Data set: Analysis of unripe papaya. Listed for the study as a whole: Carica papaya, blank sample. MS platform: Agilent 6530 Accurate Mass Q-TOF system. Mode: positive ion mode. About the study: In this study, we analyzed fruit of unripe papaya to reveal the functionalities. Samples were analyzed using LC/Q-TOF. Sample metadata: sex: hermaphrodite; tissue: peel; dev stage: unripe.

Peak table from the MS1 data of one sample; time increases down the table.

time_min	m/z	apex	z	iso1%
0.06	98.011	1.3e3	-	-
0.07	114.980	1.4e3	-	-
0.11	157.966	1.7e3	-	-
0.12	98.014	1.3e3	-	-
0.14	154.972	1.7e3	-	-
0.18	172.968	1.3e3	-	-
0.19	126.966	1.6e3	-	-
0.19	184.984	1.2e3	-	-
0.21	112.961	1.3e3	-	-
0.23	100.932	1.3e3	-	-
0.23	157.967	1.5e3	-	-
0.24	139.965	1.4e3	-	-
0.26	182.979	3.0e3	-	-
0.26	98.965	1.9e3	-	-
0.29	175.017	1.2e3	-	-
0.30	200.003	1.3e3	-	-
0.31	123.966	1.2e3	-	-
0.32	114.982	1.6e3	-	-
0.32	154.970	1.6e3	-	-
0.34	157.966	1.9e3	-	-
0.35	154.967	1.5e3	-	-
0.36	98.012	1.7e3	-	-
0.38	154.970	1.7e3	-	-
0.42	109.945	2.6e3	-	-
0.43	130.967	2.2e3	-	-
0.43	59.051	1.3e3	-	-
0.43	112.962	1.4e3	-	-
0.43	126.967	1.4e3	-	-
0.43	97.932	1.2e3	-	-
0.45	112.958	1.9e3	-	-
0.46	143.960	1.4e3	-	-
0.46	175.015	1.2e3	-	-
0.47	121.139	1.4e3	-	-
0.47	98.966	1.7e3	-	-
0.48	122.055	1.8e3	-	-
0.49	156.972	1.3e3	-	-
0.49	157.966	2.5e3	-	-
0.50	143.034	1.2e3	-	-
0.51	175.018	1.3e3	-	-
0.53	172.970	1.3e3	-	-
0.53	98.965	1.6e3	-	-
0.53	130.969	2.1e3	-	-
0.54	97.934	1.4e3	-	-
0.55	159.969	1.2e3	-	-
0.56	112.960	1.7e3	-	-
0.58	120.969	1.4e3	-	-
0.60	139.968	1.6e3	-	-
0.62	172.971	1.3e3	-	-
0.63	100.933	1.6e3	-	-
0.64	112.957	2.0e3	-	-
0.65	159.973	1.2e3	-	-
0.65	130.006	1.2e3	-	-
0.65	100.938	1.2e3	-	-
0.66	98.012	1.4e3	-	-
0.67	172.968	1.2e3	-	-
0.68	139.968	1.5e3	-	-
0.70	98.966	1.7e3	-	-
0.73	130.969	2.0e3	-	-
0.73	131.932	1.5e3	-	-
0.73	139.964	1.6e3	-	-
0.74	186.961	1.4e3	-	-
0.75	126.965	1.6e3	-	-
0.78	172.966	1.3e3	-	-
0.78	98.012	1.4e3	-	-
0.79	100.955	1.2e3	-	-
0.79	115.932	1.2e3	-	-
0.80	154.966	1.8e3	-	-
0.81	178.990	1.2e3	-	-
0.82	142.964	1.6e3	-	-
0.85	143.960	1.4e3	-	-
0.87	109.945	2.1e3	-	-
0.88	98.964	1.6e3	-	-
0.88	172.970	1.5e3	-	-
0.88	186.963	1.2e3	-	-
0.89	97.934	1.2e3	-	-
0.91	100.932	1.5e3	-	-
0.93	112.958	2.2e3	-	-
0.93	143.959	1.3e3	-	-
0.93	114.982	1.6e3	-	-
0.95	98.968	1.5e3	-	-
0.96	98.011	1.5e3	-	-
0.96	186.959	1.5e3	-	-
0.96	115.933	1.3e3	-	-
0.97	125.966	1.3e3	-	-
0.98	89.940	1.2e3	-	-
1.00	159.970	1.3e3	-	-
1.00	172.972	1.4e3	-	-
1.01	154.967	1.4e3	-	-
1.04	139.965	1.5e3	-	-
1.06	98.012	1.5e3	-	-
1.07	99.927	1.8e3	-	-
1.08	172.970	1.3e3	-	-
1.09	156.970	1.2e3	-	-
1.09	175.016	1.2e3	-	-
1.09	159.966	1.2e3	-	-
1.10	186.957	1.6e3	-	-
1.11	139.970	1.4e3	-	-
1.15	125.965	1.2e3	-	-
1.17	156.970	1.5e3	-	-
1.17	159.969	1.2e3	-	-
1.18	172.970	1.2e3	-	-
1.19	100.939	1.3e3	-	-
1.19	89.939	1.2e3	-	-
1.19	98.969	1.4e3	-	-
1.20	129.968	1.3e3	-	-
1.20	114.980	1.4e3	-	-
1.22	112.958	2.1e3	-	-
1.22	154.967	1.3e3	-	-
1.22	172.974	1.2e3	-	-
1.23	131.929	1.5e3	-	-
1.25	121.138	1.7e3	-	-
1.26	122.053	2.8e3	-	-
1.26	172.971	1.7e3	-	-
1.28	129.969	1.2e3	-	-
1.29	156.970	1.4e3	-	-
1.31	159.965	1.3e3	-	-
1.31	186.957	1.7e3	-	-
1.31	98.012	1.3e3	-	-
1.31	115.933	1.3e3	-	-
1.32	114.980	1.5e3	-	-
1.37	100.932	1.2e3	-	-
1.37	175.017	1.4e3	-	-
1.40	172.972	1.5e3	-	-
1.41	157.966	2.6e3	-	-
1.41	125.966	1.2e3	-	-
1.44	126.966	1.4e3	-	-
1.45	159.969	1.3e3	-	-
1.46	172.971	1.4e3	-	-
1.46	959.963	1.5e3	-	-
1.49	137.964	1.3e3	-	-
1.51	129.969	1.2e3	-	-
1.51	156.970	1.2e3	-	-
1.51	186.960	1.8e3	-	-
1.51	100.936	1.4e3	-	-
1.53	117.935	1.9e3	-	-
1.53	119.028	1.8e3	-	-
1.53	98.971	1.3e3	-	-
1.54	121.138	1.6e3	-	-
1.55	102.013	2.4e3	-	-
1.55	159.968	1.5e3	-	-
1.56	130.007	2.3e3	-	-
1.56	99.927	2.3e3	-	-
1.57	175.017	2.7e3	-	-
1.57	184.985	1.3e3	-	-
1.58	99.967	1.5e3	-	-
1.58	147.024	1.4e3	-	-
1.59	199.999	2.6e3	-	-
1.59	175.020	2.4e3	-	-
1.60	139.966	2.4e3	-	-
1.60	89.940	1.3e3	-	-
1.60	70.034	1.2e3	-	-
1.61	98.964	2.0e3	-	-
1.61	255.938	2.0e3	-	-
1.61	214.913	1.7e3	-	-
1.61	159.969	1.3e3	-	-
1.61	99.970	2.0e3	-	-
1.61	66.020	2.9e3	-	-
1.61	153.033	1.7e3	-	-
1.62	99.055	2.6e3	-	-
1.62	149.953	2.6e3	-	-
1.62	186.966	1.8e3	-	-
1.62	413.214	1.3e3	-	-
1.62	184.025	1.2e3	-	-
1.62	129.027	3.1e3	-	-
1.62	170.061	2.9e3	-	-
1.62	223.988	2.3e3	-	-
1.62	152.036	2.1e3	-	-
1.62	198.941	1.6e3	-	-
1.63	143.960	2.1e3	-	-
1.63	182.902	1.9e3	-	-
1.63	77.995	1.5e3	-	-
1.63	98.966	2.4e3	-	-
1.63	112.958	2.2e3	-	-
1.63	78.022	1.8e3	-	-
1.63	142.052	1.4e3	-	-
1.63	230.888	1.3e3	-	-
1.63	159.974	1.2e3	-	-
1.63	162.051	3.1e3	-	-
1.63	114.983	2.4e3	-	-
1.63	169.052	1.9e3	-	-
1.64	131.931	1.9e3	-	-
1.64	184.983	1.8e3	-	-
1.64	234.180	1.3e3	-	-
1.65	139.970	1.9e3	-	-
1.65	272.953	1.2e3	-	-
1.65	154.967	2.0e3	-	-
1.65	153.951	1.3e3	-	-
1.66	143.964	2.0e3	-	-
1.66	179.064	1.3e3	-	-
1.66	186.965	1.6e3	-	-
1.66	62.983	1.5e3	-	-
1.67	139.965	2.0e3	-	-
1.68	124.963	1.8e3	-	-
1.68	129.969	1.2e3	-	-
1.68	157.966	2.6e3	-	-
1.69	126.966	1.5e3	-	-
1.70	100.932	1.6e3	-	-
1.70	172.972	1.5e3	-	-
1.70	98.011	1.4e3	-	-
1.70	109.945	1.9e3	-	-
